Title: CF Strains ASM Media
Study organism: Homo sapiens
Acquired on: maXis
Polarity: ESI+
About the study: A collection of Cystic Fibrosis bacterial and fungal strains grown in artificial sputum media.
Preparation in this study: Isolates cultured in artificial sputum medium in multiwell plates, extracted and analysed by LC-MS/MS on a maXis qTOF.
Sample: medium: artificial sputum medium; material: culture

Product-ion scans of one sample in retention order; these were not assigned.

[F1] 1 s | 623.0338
125.9938 = 0.14;
291.9438 = 0.12;
329.9653 = 0.13;
331.9502 = 0.14;
332.9359 = 0.10;
351.9571 = 0.10;
353.9566 = 0.14;
393.9715 = 0.22;
413.9813 = 0.26;
415.9728 = 0.15;
455.9918 = 0.18;
457.9883 = 0.17;
475.9967 = 0.23;
477.9926 = 0.34;
478.9976 = 0.13;
540.0070 = 0.69;
541.0034 = 0.13;
558.0166 = 0.29;
559.0215 = 0.11;
595.0660 = 0.10;
602.0106 = 0.13;
623.0326 = 1.00

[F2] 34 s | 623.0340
176.0614 = 0.13;
210.0533 = 0.14;
247.9418 = 0.19;
289.9389 = 0.13;
309.9539 = 0.18;
331.9561 = 0.26;
351.9567 = 0.22;
353.9588 = 0.14;
373.9701 = 0.21;
393.9729 = 0.21;
415.9717 = 0.15;
433.9811 = 0.24;
455.9819 = 0.23;
475.9935 = 0.57;
477.9897 = 0.28;
496.0066 = 0.16;
540.0099 = 0.94;
541.0131 = 0.29;
558.0159 = 0.63;
559.0292 = 0.21;
602.0300 = 0.13;
623.0374 = 1.00

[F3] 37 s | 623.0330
76.9987 = 0.14;
180.9080 = 0.14;
248.9863 = 0.16;
351.9555 = 0.29;
352.9463 = 0.24;
353.9597 = 0.19;
371.9768 = 0.15;
393.9716 = 0.36;
413.9814 = 0.20;
415.9761 = 0.45;
433.9939 = 0.15;
434.1875 = 0.15;
455.9903 = 0.28;
457.9912 = 0.16;
476.0037 = 0.28;
476.9965 = 0.16;
477.9940 = 0.95;
478.9802 = 0.16;
540.0074 = 1.00;
541.0038 = 0.15;
558.0222 = 0.87;
623.0314 = 1.00

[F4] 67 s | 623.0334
186.9682 = 0.08;
204.9719 = 0.11;
222.9891 = 0.07;
249.9922 = 0.07;
269.9433 = 0.10;
290.0100 = 0.08;
329.9656 = 0.12;
331.9547 = 0.12;
351.9592 = 0.12;
354.9415 = 0.09;
373.9696 = 0.11;
393.9696 = 0.36;
415.9703 = 0.16;
455.9857 = 0.11;
457.9842 = 0.12;
475.9953 = 0.23;
477.9905 = 0.25;
478.9859 = 0.09;
540.0095 = 0.77;
541.0110 = 0.15;
558.0140 = 0.21;
623.0333 = 1.00

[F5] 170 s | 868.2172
127.0509 = 0.15;
149.0621 = 0.16;
161.0648 = 0.26;
170.0601 = 0.15;
225.0879 = 1.00;
226.0947 = 0.15;
244.1247 = 0.14;
245.1974 = 0.19;
247.0686 = 0.12;
288.1345 = 0.18;
305.0559 = 0.46;
336.1792 = 0.12;
469.1351 = 0.13;
478.8421 = 0.12;
499.9712 = 0.12;
524.0517 = 0.13;
529.1374 = 0.22;
531.1426 = 0.14;
593.1813 = 0.12;
644.0185 = 0.17;
649.0972 = 0.21;
708.3090 = 0.13

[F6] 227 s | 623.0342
111.1023 = 0.15;
187.1451 = 0.14;
258.1385 = 0.17;
286.0954 = 0.13;
289.9498 = 0.17;
311.9434 = 0.16;
351.9635 = 0.17;
393.9724 = 0.30;
394.0050 = 0.14;
395.9718 = 0.14;
413.9857 = 0.24;
455.9936 = 0.16;
475.9941 = 0.17;
477.9928 = 0.40;
478.9940 = 0.14;
518.3023 = 0.14;
540.0069 = 1.00;
541.0051 = 0.18;
555.3168 = 0.14;
558.0135 = 0.25;
559.0205 = 0.15;
623.0339 = 0.83

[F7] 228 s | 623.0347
185.9507 = 0.15;
193.1923 = 0.11;
258.1451 = 0.15;
303.0966 = 0.12;
320.1297 = 0.19;
331.9570 = 0.20;
332.9836 = 0.11;
354.9362 = 0.11;
371.9703 = 0.13;
393.9735 = 0.16;
413.9780 = 0.26;
415.9781 = 0.17;
416.9625 = 0.11;
430.1342 = 0.13;
455.9900 = 0.31;
475.9948 = 0.12;
477.9881 = 0.57;
478.9812 = 0.12;
540.0092 = 0.66;
541.0107 = 0.22;
558.0201 = 0.37;
623.0312 = 1.00

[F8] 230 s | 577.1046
149.1009 = 0.20;
153.1279 = 0.17;
186.1239 = 0.16;
210.0217 = 0.17;
222.9804 = 0.17;
243.0699 = 0.23;
252.0995 = 0.15;
300.1377 = 0.15;
324.1877 = 0.16;
348.2142 = 0.19;
399.0224 = 0.16;
400.9903 = 0.17;
410.9068 = 0.16;
413.0371 = 0.23;
425.0695 = 0.18;
429.0357 = 1.00;
430.0375 = 0.33;
431.0312 = 0.28;
447.0345 = 0.24;
469.1567 = 0.16;
485.0553 = 0.68;
541.2090 = 0.20

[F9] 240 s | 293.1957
84.0856 = 0.14;
121.0635 = 0.11;
139.0778 = 0.12;
157.0509 = 0.10;
166.0583 = 0.10;
174.0811 = 0.12;
183.1145 = 0.10;
193.0763 = 0.10;
193.1205 = 0.11;
194.0904 = 0.14;
202.1280 = 0.18;
207.1253 = 0.12;
212.0965 = 0.66;
230.1071 = 1.00;
239.1060 = 0.19;
240.1029 = 0.12;
248.1175 = 0.70;
248.1606 = 0.11;
249.1323 = 0.11;
257.1192 = 0.20;
259.1809 = 0.11;
286.1357 = 0.11

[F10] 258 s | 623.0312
189.2446 = 0.11;
246.9254 = 0.15;
248.9800 = 0.17;
256.1680 = 0.10;
269.9348 = 0.11;
287.9473 = 0.11;
290.9319 = 0.12;
329.9565 = 0.26;
331.9568 = 0.10;
373.9623 = 0.11;
393.9680 = 0.31;
413.9785 = 0.16;
415.9724 = 0.15;
442.2220 = 0.12;
455.9890 = 0.28;
475.9971 = 0.28;
477.9929 = 0.29;
540.0089 = 0.90;
541.0121 = 0.25;
541.0649 = 0.15;
558.0118 = 0.49;
623.0331 = 1.00

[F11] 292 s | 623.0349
169.0635 = 0.13;
196.0984 = 0.13;
243.9508 = 0.14;
272.9402 = 0.14;
288.9347 = 0.13;
290.9296 = 0.13;
331.9629 = 0.21;
332.0153 = 0.14;
351.9646 = 0.13;
352.9555 = 0.18;
393.9715 = 0.24;
413.9778 = 0.29;
415.9776 = 0.25;
434.0714 = 0.13;
455.9969 = 0.54;
475.9920 = 0.21;
477.9868 = 0.39;
478.9942 = 0.18;
540.0069 = 0.98;
541.0128 = 0.15;
558.0121 = 0.39;
623.0339 = 1.00

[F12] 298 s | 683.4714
78.0892 = 0.11;
181.0870 = 0.11;
227.1523 = 0.10;
245.0479 = 0.11;
267.1290 = 0.14;
316.6972 = 0.10;
320.2126 = 0.11;
333.1705 = 0.10;
353.2304 = 1.00;
354.2356 = 0.25;
369.1779 = 0.10;
383.1920 = 0.12;
385.1790 = 0.10;
388.2085 = 0.10;
393.0014 = 0.11;
413.2671 = 0.11;
423.1493 = 0.10;
451.1330 = 0.13;
478.9202 = 0.10;
509.0076 = 0.12;
613.9255 = 0.14;
622.0273 = 0.11

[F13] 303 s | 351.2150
94.0348 = 0.12;
118.8793 = 0.10;
119.0875 = 0.13;
119.9198 = 0.12;
124.0737 = 0.11;
124.9965 = 0.11;
163.1124 = 0.11;
169.0142 = 0.11;
181.1083 = 0.10;
194.1212 = 0.09;
202.1118 = 0.12;
233.0713 = 0.13;
233.1919 = 1.00;
234.1590 = 0.08;
234.2028 = 0.14;
256.0916 = 0.19;
259.1898 = 0.09;
269.0915 = 0.10;
271.1268 = 0.11;
272.1162 = 0.10;
299.1118 = 0.13;
309.1789 = 0.10

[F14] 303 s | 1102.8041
123.1190 = 0.11;
212.1065 = 0.11;
279.1687 = 0.09;
290.1453 = 0.09;
294.8675 = 0.10;
450.4869 = 0.09;
538.9119 = 0.14;
540.9143 = 0.22;
541.9142 = 0.16;
542.9072 = 0.48;
543.9090 = 0.20;
544.2647 = 0.11;
560.8983 = 0.48;
561.9047 = 0.19;
562.8965 = 1.00;
563.8999 = 0.34;
564.8961 = 0.62;
564.9683 = 0.10;
567.0978 = 0.09;
578.9221 = 0.09;
582.5820 = 0.09;
670.9198 = 0.09

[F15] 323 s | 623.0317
124.8789 = 0.12;
183.1178 = 0.11;
217.1008 = 0.12;
267.9485 = 0.12;
287.9491 = 0.24;
331.9546 = 0.18;
333.9508 = 0.17;
353.2292 = 0.15;
353.9583 = 0.13;
354.9531 = 0.11;
376.2145 = 0.15;
393.9722 = 0.25;
413.9781 = 0.36;
414.9745 = 0.12;
455.9872 = 0.12;
476.0023 = 0.20;
477.9901 = 0.23;
478.9831 = 0.15;
540.0093 = 0.84;
558.0161 = 0.38;
620.9398 = 0.12;
623.0308 = 1.00

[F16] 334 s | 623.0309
110.1090 = 0.11;
183.0664 = 0.10;
274.9401 = 0.10;
282.2745 = 0.11;
289.9556 = 0.10;
332.9500 = 0.11;
353.9525 = 0.10;
382.2077 = 0.11;
393.9752 = 0.10;
413.9846 = 0.16;
455.9865 = 0.22;
456.9816 = 0.10;
475.9891 = 0.22;
477.9968 = 0.13;
522.7411 = 0.10;
540.0052 = 1.00;
540.9992 = 0.31;
558.0177 = 0.29;
559.0552 = 0.10;
602.0464 = 0.11;
621.4160 = 0.89;
623.0299 = 0.64

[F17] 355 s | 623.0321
144.0017 = 0.11;
215.0611 = 0.11;
248.9812 = 0.13;
267.9438 = 0.13;
269.9842 = 0.11;
313.0358 = 0.12;
331.9475 = 0.12;
350.7185 = 0.14;
351.9659 = 0.16;
393.9738 = 0.28;
413.9812 = 0.18;
415.9776 = 0.12;
438.0518 = 0.12;
457.9876 = 0.11;
475.9977 = 0.17;
477.9946 = 0.27;
540.0074 = 1.00;
541.0143 = 0.22;
558.0185 = 0.39;
558.0925 = 0.12;
559.0154 = 0.11;
623.0303 = 0.76

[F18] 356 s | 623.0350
70.9912 = 0.12;
141.0450 = 0.11;
158.9331 = 0.12;
165.0939 = 0.11;
168.0056 = 0.12;
176.0562 = 0.11;
183.1232 = 0.11;
206.9821 = 0.12;
331.9590 = 0.12;
335.2251 = 0.12;
393.9682 = 0.15;
422.9820 = 0.10;
455.9913 = 0.11;
475.9999 = 0.11;
477.9906 = 0.27;
478.9946 = 0.13;
491.0465 = 0.13;
540.0076 = 0.56;
541.0062 = 0.18;
558.0162 = 0.27;
558.2248 = 0.10;
623.0349 = 1.00

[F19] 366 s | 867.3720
137.0811 = 0.03;
248.0727 = 0.03;
294.2811 = 0.05;
424.4837 = 0.03;
435.1366 = 0.03;
437.1949 = 0.06;
438.1943 = 0.04;
438.2563 = 0.04;
439.1951 = 0.07;
440.1935 = 0.04;
451.3023 = 0.04;
453.1686 = 1.00;
454.0175 = 0.03;
454.1727 = 0.36;
455.1694 = 0.10;
455.3102 = 0.04;
455.3569 = 0.03;
456.1737 = 0.08;
641.8479 = 0.04;
691.3400 = 0.03;
696.4558 = 0.03;
786.9968 = 0.04

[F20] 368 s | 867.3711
131.0078 = 0.09;
169.0195 = 0.07;
198.1553 = 0.05;
253.1040 = 0.06;
348.2140 = 0.06;
371.1935 = 0.08;
402.7075 = 0.06;
427.0839 = 0.05;
437.1936 = 0.21;
438.1920 = 0.09;
449.2814 = 0.05;
453.1681 = 1.00;
454.1685 = 0.42;
454.3094 = 0.06;
455.0808 = 0.07;
455.1647 = 0.15;
457.2142 = 0.05;
463.2249 = 0.06;
590.6709 = 0.06;
606.5597 = 0.10;
608.6078 = 0.07;
701.2056 = 0.07

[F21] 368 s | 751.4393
86.0964 = 0.08;
114.0634 = 0.05;
115.0741 = 0.06;
142.9517 = 0.05;
164.9226 = 0.05;
178.0424 = 0.04;
189.0943 = 0.05;
199.0742 = 0.05;
289.8543 = 0.05;
337.2369 = 0.14;
338.2396 = 0.09;
368.1512 = 0.05;
432.8338 = 0.05;
437.1965 = 1.00;
437.2539 = 0.11;
437.3492 = 0.05;
438.1999 = 0.54;
439.2048 = 0.16;
453.1703 = 0.08;
509.0121 = 0.06;
708.8907 = 0.06;
712.3934 = 0.05

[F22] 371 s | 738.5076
129.1024 = 0.32;
149.1300 = 0.22;
242.9644 = 0.22;
245.1382 = 0.16;
300.1719 = 0.18;
316.9767 = 0.16;
330.1885 = 0.16;
335.2153 = 0.16;
364.8138 = 0.18;
365.1594 = 0.15;
369.2352 = 0.15;
391.2616 = 0.14;
437.1951 = 1.00;
438.1972 = 0.41;
444.8304 = 0.17;
448.4812 = 0.15;
457.9137 = 0.15;
631.9745 = 0.18;
641.3086 = 0.14;
644.0150 = 0.35;
709.0177 = 0.15;
738.4986 = 0.76

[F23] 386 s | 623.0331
91.0632 = 0.15;
103.9931 = 0.16;
112.9939 = 0.18;
184.0781 = 0.19;
290.9190 = 0.24;
330.0262 = 0.16;
330.9875 = 0.17;
349.9637 = 0.18;
371.1554 = 0.20;
395.9743 = 0.24;
413.9800 = 0.32;
415.9827 = 0.15;
455.9870 = 0.21;
475.9990 = 0.19;
477.9894 = 0.42;
507.8515 = 0.16;
540.0049 = 0.76;
540.0894 = 0.20;
541.0080 = 0.21;
558.0162 = 0.59;
603.3235 = 0.15;
623.0333 = 1.00

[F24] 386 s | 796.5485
104.1074 = 0.28;
195.1310 = 0.20;
227.1764 = 0.20;
229.1277 = 0.21;
237.1590 = 0.22;
247.1093 = 0.22;
258.1543 = 0.20;
286.8773 = 0.23;
301.0475 = 0.20;
312.9904 = 0.22;
361.2387 = 0.26;
367.2937 = 0.21;
387.1911 = 0.23;
417.2249 = 0.21;
457.3271 = 0.24;
461.2934 = 0.21;
529.1653 = 0.26;
576.7631 = 0.22;
693.8561 = 0.28;
744.9685 = 0.22;
794.3761 = 0.45;
796.5443 = 1.00

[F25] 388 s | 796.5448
223.1050 = 0.11;
255.2146 = 0.11;
284.1497 = 0.12;
309.1546 = 0.11;
323.1682 = 0.14;
334.2029 = 0.11;
335.1811 = 0.14;
347.2243 = 0.13;
399.1770 = 0.12;
412.1243 = 0.12;
440.2473 = 0.11;
451.2343 = 0.12;
473.1983 = 0.11;
477.1817 = 0.13;
478.2874 = 0.14;
484.2683 = 0.13;
523.2230 = 0.11;
629.2690 = 0.12;
652.9745 = 0.11;
697.0009 = 0.11;
739.0713 = 0.13;
796.5523 = 1.00

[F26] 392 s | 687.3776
105.1069 = 0.11;
164.9278 = 0.10;
188.0980 = 0.12;
282.2781 = 0.31;
283.2826 = 0.10;
299.2532 = 0.10;
323.1671 = 0.15;
335.1527 = 0.21;
336.1701 = 0.10;
339.3319 = 0.12;
353.1630 = 0.32;
359.2051 = 0.10;
372.3089 = 0.11;
375.7072 = 0.10;
380.0970 = 0.11;
409.1915 = 1.00;
409.2560 = 0.14;
409.2672 = 0.11;
410.1943 = 0.33;
411.2279 = 0.24;
413.2639 = 0.12;
500.3179 = 0.10

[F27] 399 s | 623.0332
155.0107 = 0.14;
228.9839 = 0.14;
282.2817 = 0.15;
283.0320 = 0.21;
322.1796 = 0.14;
322.2685 = 0.18;
331.9622 = 0.31;
349.9698 = 0.15;
367.2064 = 0.14;
393.9730 = 0.23;
415.9698 = 0.17;
441.2370 = 0.14;
455.9937 = 0.22;
457.9834 = 0.19;
460.9224 = 0.14;
476.0000 = 0.16;
477.9876 = 0.69;
540.0059 = 0.94;
541.0012 = 0.17;
558.0136 = 0.34;
621.4365 = 0.17;
623.0350 = 1.00

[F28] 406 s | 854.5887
104.1088 = 0.35;
117.0926 = 0.39;
245.8575 = 0.24;
337.2694 = 0.36;
392.0992 = 0.29;
415.2331 = 0.29;
421.3435 = 0.24;
459.2412 = 0.29;
459.2926 = 0.34;
460.2601 = 0.26;
488.1822 = 0.23;
496.3458 = 0.28;
518.3320 = 0.23;
524.2740 = 0.26;
537.3491 = 0.35;
554.2669 = 0.23;
557.2098 = 0.24;
577.5407 = 0.37;
584.2433 = 0.23;
763.5945 = 0.26;
824.6818 = 0.28;
854.5856 = 1.00

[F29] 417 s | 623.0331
242.1934 = 0.12;
244.0842 = 0.13;
289.9535 = 0.21;
294.1785 = 0.12;
329.2194 = 0.15;
333.9499 = 0.15;
352.9516 = 0.13;
353.9478 = 0.17;
376.2451 = 0.14;
391.9700 = 0.14;
393.9748 = 0.47;
415.9721 = 0.15;
433.1770 = 0.13;
445.3084 = 0.16;
455.9844 = 0.15;
456.9999 = 0.20;
477.9890 = 0.34;
540.0098 = 1.00;
541.0121 = 0.16;
555.7751 = 0.12;
558.0136 = 0.28;
623.0333 = 0.93

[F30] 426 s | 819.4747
120.0766 = 0.08;
125.0033 = 0.09;
145.0078 = 0.08;
184.0744 = 0.60;
184.1628 = 0.08;
185.0811 = 0.16;
204.0892 = 0.08;
245.0167 = 0.10;
295.1373 = 0.08;
343.2279 = 0.08;
397.9070 = 0.08;
421.2314 = 1.00;
422.2363 = 0.36;
454.9620 = 0.08;
478.2405 = 0.08;
519.3068 = 0.10;
574.7307 = 0.09;
644.0347 = 0.09;
744.3874 = 0.08;
764.4521 = 0.11;
789.4962 = 0.11;
817.6736 = 0.14

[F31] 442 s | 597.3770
143.0753 = 0.04;
149.0256 = 0.04;
161.0651 = 0.05;
163.0491 = 0.05;
201.0592 = 0.04;
220.7448 = 0.04;
237.2262 = 0.05;
242.2919 = 0.04;
301.1418 = 0.20;
302.1475 = 0.09;
306.1642 = 0.07;
308.1558 = 0.04;
317.2092 = 0.08;
319.2255 = 1.00;
320.2270 = 0.28;
342.0101 = 0.05;
350.2645 = 0.04;
356.2160 = 0.04;
451.2765 = 0.04;
477.1729 = 0.04;
595.3846 = 0.20;
597.3789 = 0.04

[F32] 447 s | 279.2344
60.9865 = 0.07;
91.0556 = 0.09;
95.0864 = 0.08;
97.9612 = 0.12;
105.0682 = 0.07;
110.0320 = 0.09;
119.0886 = 0.13;
121.0288 = 0.19;
133.1026 = 0.08;
136.0937 = 0.08;
147.0907 = 0.11;
147.1192 = 0.08;
149.0246 = 1.00;
150.0291 = 0.14;
151.0271 = 0.11;
163.9082 = 0.07;
172.9549 = 0.12;
175.1500 = 0.11;
176.0640 = 0.09;
219.1353 = 0.08;
224.1294 = 0.10;
237.1375 = 0.11

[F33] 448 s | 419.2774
86.0945 = 0.10;
105.0356 = 0.13;
120.0897 = 0.11;
127.0375 = 0.16;
128.0172 = 0.12;
149.0319 = 0.17;
151.0441 = 0.10;
155.0625 = 0.10;
165.1295 = 0.13;
173.1275 = 0.12;
184.0874 = 0.17;
210.1254 = 0.13;
211.0831 = 0.13;
242.2059 = 0.15;
250.1275 = 0.13;
262.1556 = 0.10;
264.2679 = 0.14;
265.0538 = 0.11;
336.2411 = 0.09;
346.3027 = 0.12;
354.9792 = 0.11;
419.2805 = 1.00

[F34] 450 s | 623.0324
103.0041 = 0.28;
264.2497 = 0.26;
265.0116 = 0.27;
274.9404 = 0.34;
313.1730 = 0.26;
319.2599 = 0.25;
320.2234 = 0.36;
321.2378 = 0.25;
324.1516 = 0.26;
329.9574 = 0.26;
333.9534 = 0.26;
393.9709 = 0.35;
396.0377 = 0.24;
475.9905 = 0.73;
477.9916 = 0.31;
520.0031 = 0.24;
535.2780 = 0.24;
540.0079 = 1.00;
558.0192 = 0.27;
558.1511 = 0.25;
620.4390 = 0.45;
623.0339 = 0.97

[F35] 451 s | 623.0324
172.1192 = 0.19;
264.2752 = 0.20;
269.9367 = 0.21;
289.9625 = 0.24;
305.2592 = 0.21;
319.2243 = 1.00;
331.2271 = 0.29;
331.9543 = 0.29;
334.1591 = 0.19;
338.9838 = 0.22;
393.9742 = 0.42;
414.0189 = 0.22;
439.2342 = 0.19;
455.9874 = 0.28;
457.9869 = 0.20;
475.9894 = 0.67;
477.9872 = 0.71;
540.0071 = 0.75;
541.0047 = 0.24;
558.0192 = 0.40;
621.4182 = 0.33;
623.0320 = 0.84

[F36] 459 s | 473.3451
148.0856 = 0.06;
152.0612 = 0.06;
158.1596 = 0.08;
166.0709 = 0.07;
170.1119 = 0.06;
171.0621 = 0.07;
183.0801 = 0.08;
184.0658 = 0.07;
213.0725 = 0.14;
217.1312 = 0.08;
219.0588 = 0.07;
235.1458 = 0.06;
247.1498 = 0.06;
291.1996 = 0.08;
300.1341 = 0.08;
318.2061 = 0.07;
334.3120 = 0.06;
362.1614 = 0.12;
384.6721 = 0.06;
416.2805 = 0.08;
425.2046 = 0.07;
473.3466 = 1.00

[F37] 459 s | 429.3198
121.1092 = 0.03;
129.0584 = 0.05;
136.0635 = 0.04;
148.1243 = 0.04;
159.1185 = 0.04;
168.0873 = 0.05;
189.1655 = 0.04;
246.1290 = 0.04;
297.0598 = 0.04;
317.1573 = 0.04;
321.2148 = 0.04;
322.2192 = 0.04;
324.3292 = 0.08;
337.1847 = 0.05;
339.2247 = 0.07;
340.2296 = 0.09;
355.1984 = 0.04;
357.2296 = 0.05;
373.1877 = 0.04;
381.1558 = 0.04;
427.3552 = 0.05;
429.3196 = 1.00

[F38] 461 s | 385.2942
91.0556 = 0.06;
95.0109 = 0.07;
98.9850 = 0.08;
139.1017 = 0.07;
145.1036 = 0.06;
145.1252 = 0.08;
148.0905 = 0.06;
168.0957 = 0.06;
172.0933 = 0.07;
184.0713 = 0.06;
209.1119 = 0.06;
216.0302 = 0.07;
234.1927 = 0.05;
236.1315 = 0.06;
237.1100 = 0.08;
239.1622 = 0.06;
258.1000 = 0.06;
298.1916 = 0.05;
327.0766 = 0.16;
328.0899 = 0.12;
329.1240 = 0.05;
385.2943 = 1.00

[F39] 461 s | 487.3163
120.0114 = 0.23;
147.1172 = 0.23;
152.1063 = 0.21;
155.0699 = 0.22;
175.1210 = 0.20;
183.1016 = 0.22;
219.1030 = 0.22;
245.1276 = 0.31;
246.1149 = 0.41;
248.1133 = 0.21;
254.1520 = 0.21;
273.1249 = 0.43;
291.1312 = 0.38;
292.1434 = 0.37;
306.2036 = 0.26;
341.0992 = 0.21;
369.1628 = 0.21;
373.7564 = 0.26;
375.1897 = 0.48;
397.1741 = 0.32;
406.2698 = 0.24;
487.3183 = 1.00

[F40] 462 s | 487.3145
136.0751 = 0.55;
157.1014 = 0.64;
184.0658 = 0.56;
189.0424 = 0.60;
193.1214 = 0.52;
195.0309 = 0.57;
195.1031 = 0.62;
202.1131 = 0.74;
204.1178 = 0.74;
227.7580 = 0.52;
227.7820 = 0.53;
246.1176 = 0.58;
249.0410 = 0.62;
252.1405 = 0.51;
271.1467 = 0.54;
273.1304 = 0.52;
273.3212 = 0.53;
292.1325 = 0.59;
294.1616 = 0.56;
300.1686 = 0.61;
375.1888 = 1.00;
376.1852 = 0.51

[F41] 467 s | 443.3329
86.0668 = 0.14;
164.1143 = 0.11;
166.0939 = 0.13;
168.0853 = 0.13;
176.9989 = 0.12;
177.0917 = 0.18;
181.1248 = 0.14;
182.1237 = 0.14;
194.1217 = 0.11;
204.1745 = 0.14;
209.1266 = 0.12;
246.1507 = 0.12;
253.0218 = 0.11;
254.1455 = 0.12;
276.1249 = 0.13;
283.2605 = 0.61;
313.2504 = 0.12;
321.2984 = 0.12;
340.3244 = 0.19;
341.3255 = 0.13;
398.3473 = 0.11;
443.3351 = 1.00

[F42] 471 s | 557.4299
133.0911 = 0.11;
180.8250 = 0.10;
228.0790 = 0.11;
228.1541 = 0.10;
237.1221 = 0.10;
239.1528 = 0.10;
274.1434 = 0.10;
278.9996 = 0.10;
283.1700 = 0.10;
287.1499 = 0.09;
290.2120 = 1.00;
291.2101 = 0.20;
339.1964 = 0.11;
367.2240 = 0.14;
392.9857 = 0.10;
405.1886 = 0.10;
469.3369 = 0.12;
479.3472 = 0.18;
498.3465 = 0.18;
529.3625 = 0.14;
530.3630 = 0.14;
555.3740 = 0.09

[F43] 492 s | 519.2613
81.0700 = 0.09;
114.0549 = 0.09;
145.1011 = 0.10;
169.0556 = 0.11;
170.1040 = 0.09;
177.0861 = 0.12;
186.0777 = 0.09;
233.1867 = 0.09;
251.0556 = 0.09;
296.3714 = 0.09;
307.1125 = 0.09;
307.2422 = 0.10;
311.1710 = 0.10;
322.3182 = 0.12;
324.1050 = 0.09;
363.1766 = 0.09;
364.1795 = 0.19;
383.3086 = 0.11;
386.2994 = 0.09;
425.3888 = 0.09;
517.3825 = 0.10;
519.2629 = 1.00

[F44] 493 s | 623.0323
99.0838 = 0.18;
141.0897 = 0.17;
188.0215 = 0.16;
208.2076 = 0.17;
211.2129 = 0.15;
261.9590 = 0.16;
264.2715 = 0.19;
282.2862 = 0.15;
315.2061 = 0.22;
324.8498 = 0.15;
393.2329 = 0.15;
404.3285 = 0.15;
413.0608 = 0.14;
415.9777 = 0.16;
455.9896 = 0.24;
475.9912 = 0.32;
477.9900 = 0.40;
540.0065 = 1.00;
558.0171 = 0.22;
565.3950 = 0.15;
621.3759 = 0.15;
623.0341 = 0.61

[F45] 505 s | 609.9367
84.0849 = 0.38;
117.0932 = 0.59;
157.1052 = 1.00;
175.1348 = 0.82;
186.1253 = 0.69;
206.1478 = 0.37;
215.1429 = 0.33;
233.1792 = 0.75;
235.1581 = 0.37;
291.1216 = 0.31;
291.2128 = 0.47;
311.1222 = 0.30;
314.2048 = 0.37;
331.2093 = 0.48;
353.2722 = 0.81;
389.2570 = 0.44;
447.3031 = 0.70;
505.3349 = 0.79;
549.3041 = 0.32;
577.5320 = 0.32;
607.3453 = 0.59;
608.3781 = 0.50

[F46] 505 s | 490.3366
74.0414 = 0.14;
86.0983 = 0.14;
110.8656 = 0.14;
112.0892 = 0.16;
121.0688 = 0.17;
136.0798 = 0.14;
139.0769 = 0.24;
161.0779 = 0.18;
165.0572 = 0.16;
167.0720 = 0.30;
168.0776 = 0.22;
169.0429 = 0.15;
181.0840 = 0.14;
183.0654 = 0.21;
184.0688 = 0.22;
185.0824 = 1.00;
191.0795 = 0.19;
209.0839 = 0.15;
251.0455 = 0.16;
338.2928 = 0.17;
363.1737 = 0.20;
388.2458 = 0.14

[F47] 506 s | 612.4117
74.0089 = 0.11;
87.0471 = 0.12;
115.0742 = 0.12;
117.0922 = 0.50;
177.1286 = 0.13;
186.1254 = 0.29;
196.1541 = 0.11;
215.1484 = 0.12;
216.1237 = 0.11;
233.1768 = 0.23;
244.1496 = 0.11;
291.2180 = 0.13;
324.2234 = 0.11;
331.2175 = 0.17;
389.2534 = 0.18;
390.2536 = 0.19;
429.2765 = 0.11;
447.2972 = 0.37;
505.3382 = 0.18;
578.5377 = 0.22;
610.3459 = 0.13;
612.4033 = 1.00

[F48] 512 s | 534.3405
93.0733 = 0.04;
147.1158 = 0.03;
204.1771 = 0.03;
222.1093 = 0.04;
263.1957 = 0.03;
264.2646 = 0.03;
278.1751 = 0.04;
335.2249 = 0.05;
366.1547 = 0.03;
385.2955 = 0.03;
422.1712 = 0.03;
422.2158 = 0.36;
423.2150 = 0.11;
424.2112 = 0.06;
424.2888 = 0.03;
441.1773 = 0.03;
475.3005 = 0.04;
478.2771 = 0.04;
479.2782 = 0.05;
520.4937 = 0.03;
531.3386 = 0.04;
534.3406 = 1.00

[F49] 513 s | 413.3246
95.0852 = 0.04;
102.0600 = 0.04;
111.0537 = 0.03;
121.0695 = 0.03;
123.0858 = 0.03;
125.0602 = 0.04;
132.1065 = 0.03;
140.1442 = 0.04;
153.0559 = 0.17;
168.9701 = 0.03;
171.0826 = 0.03;
172.0590 = 0.06;
195.0694 = 0.04;
215.0257 = 0.04;
243.0723 = 0.04;
260.7471 = 0.03;
285.1855 = 0.03;
289.8064 = 0.03;
326.3378 = 0.03;
339.2322 = 0.03;
395.3449 = 0.04;
413.3238 = 1.00

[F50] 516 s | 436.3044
130.9669 = 0.13;
131.0784 = 0.14;
171.0777 = 0.12;
188.1525 = 0.10;
188.9987 = 0.10;
193.1561 = 0.13;
203.1080 = 0.18;
212.0565 = 0.19;
213.1009 = 0.14;
219.1971 = 0.15;
272.2148 = 0.12;
296.1871 = 0.18;
296.2108 = 0.17;
297.1900 = 0.15;
303.1688 = 0.11;
324.1783 = 0.69;
324.2103 = 0.14;
325.1831 = 0.19;
327.9925 = 0.12;
374.3522 = 0.12;
399.2843 = 0.11;
436.3029 = 1.00

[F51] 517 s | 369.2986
95.0868 = 0.24;
105.0696 = 0.23;
109.1006 = 0.13;
117.0666 = 0.25;
123.1167 = 0.10;
141.0210 = 0.12;
145.1059 = 0.13;
147.1207 = 0.22;
149.1321 = 0.12;
159.1183 = 0.10;
173.1365 = 0.12;
183.1228 = 0.14;
187.1555 = 0.10;
199.1468 = 0.12;
217.2000 = 0.13;
256.2945 = 0.11;
257.2252 = 0.12;
297.2683 = 0.12;
310.3086 = 0.11;
312.2972 = 0.13;
367.3331 = 0.21;
369.2983 = 1.00

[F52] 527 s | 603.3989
119.1547 = 0.13;
121.1025 = 0.18;
193.0840 = 0.19;
223.1435 = 0.14;
253.1371 = 0.14;
301.1910 = 0.16;
325.2107 = 0.19;
387.2750 = 0.23;
389.2064 = 0.35;
409.2688 = 0.24;
410.2776 = 0.15;
418.2932 = 0.14;
431.2540 = 0.25;
491.2776 = 0.22;
517.3277 = 0.16;
518.3244 = 0.20;
521.3979 = 0.14;
543.3742 = 0.36;
544.3774 = 0.21;
545.3898 = 0.14;
575.4264 = 0.13;
603.4008 = 1.00

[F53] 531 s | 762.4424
97.0681 = 0.05;
101.0705 = 0.05;
126.0546 = 0.05;
155.0131 = 0.05;
184.0758 = 1.00;
185.0813 = 0.11;
259.0943 = 0.05;
291.1964 = 0.04;
302.1592 = 0.05;
315.1535 = 0.05;
363.1834 = 0.05;
413.2635 = 0.04;
417.3631 = 0.05;
419.2801 = 0.05;
435.2708 = 0.05;
445.2628 = 0.04;
661.6065 = 0.05;
703.4265 = 0.05;
705.4079 = 0.05;
720.0974 = 0.05;
760.5930 = 0.05;
762.4443 = 0.07

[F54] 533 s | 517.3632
95.0884 = 0.33;
141.1488 = 0.33;
151.0466 = 0.36;
155.0773 = 0.35;
167.0730 = 0.31;
213.0735 = 0.38;
226.2335 = 0.32;
255.0242 = 0.32;
261.1138 = 0.39;
266.1400 = 0.52;
267.1160 = 0.32;
275.1756 = 0.58;
276.1544 = 0.30;
276.7067 = 0.33;
290.2691 = 0.38;
303.1689 = 0.54;
304.1509 = 0.34;
331.2369 = 0.32;
349.2646 = 0.35;
406.2371 = 0.44;
506.8887 = 0.42;
515.3962 = 1.00

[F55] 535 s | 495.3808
105.0685 = 0.25;
151.1233 = 0.29;
164.1096 = 0.46;
179.1238 = 0.34;
190.1590 = 0.24;
197.1296 = 0.32;
205.1253 = 0.27;
206.1172 = 0.36;
219.1840 = 0.32;
225.1254 = 1.00;
253.1929 = 0.62;
254.1738 = 0.47;
281.1838 = 0.64;
282.1878 = 0.33;
283.2652 = 0.57;
299.2005 = 1.00;
309.2576 = 0.49;
335.2223 = 0.37;
383.2628 = 0.25;
387.2253 = 0.29;
411.3239 = 0.40;
495.3787 = 0.32

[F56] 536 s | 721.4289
184.0745 = 0.20;
184.0997 = 0.06;
219.1762 = 0.06;
242.2856 = 0.07;
265.2554 = 0.06;
313.2712 = 0.05;
374.1556 = 0.06;
486.2817 = 0.08;
546.3011 = 0.07;
551.3397 = 0.06;
576.5092 = 0.06;
577.5209 = 0.21;
578.5220 = 0.12;
608.3967 = 0.08;
658.4296 = 0.14;
659.4307 = 0.06;
662.4265 = 0.09;
663.4464 = 0.06;
685.4343 = 0.08;
718.4515 = 0.45;
719.4548 = 0.23;
721.4280 = 1.00

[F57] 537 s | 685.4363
90.1039 = 0.06;
184.0757 = 0.14;
189.0232 = 0.06;
215.0727 = 0.07;
249.1611 = 0.10;
264.2839 = 0.08;
277.1579 = 0.12;
278.1501 = 0.06;
283.1135 = 0.09;
295.1657 = 0.07;
301.2168 = 0.08;
318.1741 = 0.09;
319.1736 = 0.09;
351.2546 = 0.09;
355.2843 = 0.09;
435.2860 = 0.09;
552.3360 = 0.06;
607.4324 = 0.21;
608.4720 = 0.06;
624.4113 = 0.07;
629.4127 = 0.11;
685.4357 = 1.00

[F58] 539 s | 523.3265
87.0453 = 0.10;
110.0258 = 0.10;
123.0046 = 0.10;
161.1007 = 0.10;
168.0751 = 0.09;
177.0890 = 0.18;
188.1049 = 0.10;
190.1225 = 0.15;
193.0841 = 0.09;
218.1199 = 0.17;
229.0800 = 0.10;
236.1255 = 0.12;
246.1572 = 0.10;
251.1389 = 0.09;
264.1223 = 0.24;
279.1421 = 0.10;
292.8643 = 0.09;
381.2298 = 0.09;
411.2007 = 0.28;
521.3141 = 0.31;
521.4341 = 0.10;
523.3259 = 1.00

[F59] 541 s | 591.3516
147.1218 = 0.12;
156.0838 = 0.12;
175.1092 = 0.14;
179.0995 = 0.12;
221.1258 = 0.12;
235.1346 = 0.29;
235.1617 = 0.12;
245.1183 = 0.18;
251.1374 = 0.12;
263.1310 = 0.46;
269.1574 = 0.14;
281.1363 = 0.29;
282.1486 = 0.14;
306.1385 = 0.12;
331.2053 = 0.15;
337.2004 = 0.13;
350.1625 = 0.22;
363.2688 = 0.20;
389.2076 = 0.12;
531.3249 = 0.29;
589.3749 = 0.18;
591.3502 = 1.00

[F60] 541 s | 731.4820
101.0604 = 0.08;
117.0915 = 0.08;
124.9988 = 0.14;
125.0810 = 0.09;
133.1735 = 0.08;
184.0749 = 1.00;
243.2835 = 0.08;
260.1668 = 0.08;
307.2909 = 0.08;
321.1314 = 0.18;
369.2563 = 0.08;
424.2619 = 0.10;
429.2978 = 0.09;
545.5223 = 0.09;
555.8875 = 0.09;
559.3399 = 0.10;
572.5119 = 0.08;
591.5555 = 0.19;
592.5339 = 0.11;
671.4699 = 0.14;
729.5366 = 0.11;
731.4853 = 0.51
